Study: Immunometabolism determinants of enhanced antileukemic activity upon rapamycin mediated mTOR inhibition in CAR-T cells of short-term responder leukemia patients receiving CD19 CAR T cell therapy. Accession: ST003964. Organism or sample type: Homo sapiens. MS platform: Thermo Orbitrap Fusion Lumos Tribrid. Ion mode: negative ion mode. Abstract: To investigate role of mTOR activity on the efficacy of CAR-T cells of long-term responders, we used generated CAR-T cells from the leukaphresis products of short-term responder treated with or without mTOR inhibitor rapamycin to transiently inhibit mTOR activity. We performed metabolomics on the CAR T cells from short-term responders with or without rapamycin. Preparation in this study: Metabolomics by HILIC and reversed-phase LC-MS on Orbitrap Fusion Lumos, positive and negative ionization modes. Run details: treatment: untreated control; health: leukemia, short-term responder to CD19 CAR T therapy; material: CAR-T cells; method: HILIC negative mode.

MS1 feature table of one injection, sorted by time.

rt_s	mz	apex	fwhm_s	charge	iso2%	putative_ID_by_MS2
802	133.0143	1.2e6	42	-	-	Malic acid, C4H6O5 [M-H]-
803	96.9696	5.6e6	9	-	-
807	78.9590	2.0e6	11	-	-
810	155.0018	6.6e5	36	-	-
812	96.9696	3.9e6	13	-	-
813	201.0255	1.9e6	31	-	-
815	89.0245	1.0e6	2	-	-	C3H5O3-
817	78.9590	1.5e6	5	-	-
823	112.9857	2.0e6	4	-	-	C2F3O2-
823	89.0246	1.1e6	3	-	-	C3H5O3-
824	78.9590	1.3e6	8	-	-
828	96.9696	3.0e6	7	-	-
830	78.9590	1.2e6	7	-	-
830	89.0245	1.1e6	3	-	-	C3H5O3-
834	96.9696	2.8e6	7	-	-
834	155.0018	6.2e5	9	-	-
836	78.9591	1.1e6	29	-	-
839	96.9697	2.5e6	3	-	-
843	232.9755	2.4e6	91	-	-
845	155.0018	6.0e5	7	-	-
845	96.9696	2.4e6	11	-	-
849	217.0030	2.7e6	113	-	-
850	112.9857	1.8e6	3	-	-
854	155.0018	5.8e5	6	-	-
864	89.0246	1.2e6	3	-	-	C3H5O3-
868	89.0244	1.3e6	24	-	-	C3H5O3-
876	96.9696	1.9e6	9	-	-
882	96.9697	1.6e6	3	-	-
887	96.9696	1.7e6	8	-	-
892	89.0245	1.3e6	4	-	-	C3H5O3-
893	155.0018	6.1e5	9	-	-
895	283.2642	6.6e5	21	-	-
897	112.9856	2.5e6	50	1	-	C2F3O2-
898	96.9696	1.6e6	4	-	-
898	182.9887	9.3e5	148	-	-	C3HF6O2-
898	172.9579	6.8e5	109	-	-
899	119.0350	7.3e5	21	-	-
900	89.0244	1.6e6	9	-	-	C3H5O3-
901	89.0245	9.9e5	3	-	-	C3H5O3-
902	75.0088	1.2e6	8	1	1
906	98.0248	1.9e6	15	1	-	C4H4NO2-
906	83.0251	2.1e6	7	-	-
907	96.9697	2.3e6	4	-	-
907	191.0198	1.7e6	5	1	1	Citric acid, C6H8O7 [M-H]-
907	195.0448	1.4e6	6	1	2
907	78.9592	1.1e6	3	-	-
911	75.0088	6.8e5	4	-	-
912	96.9696	1.9e6	6	-	-
917	95.0251	8.3e5	5	1	-	C4H3N2O-
917	122.0360	7.8e5	5	1	6	C5H4N3O-
917	92.0254	7.7e5	5	1	24
917	107.0251	6.9e5	5	1	2	C5H3N2O-
917	82.0299	6.1e5	5	-	-	C4H4NO-
917	97.0407	6.3e5	5	1	-
918	83.0251	4.1e6	4	1	1	C3H3N2O-
919	106.0411	7.3e6	5	1	-	C5H4N3-
919	109.0407	2.5e6	5	-	-	C5H5N2O-
919	91.0302	1.3e6	5	1	3	C5H3N2-
919	83.0251	3.6e6	4	-	-	C3H3N2O-
919	96.9696	2.0e6	8	-	-
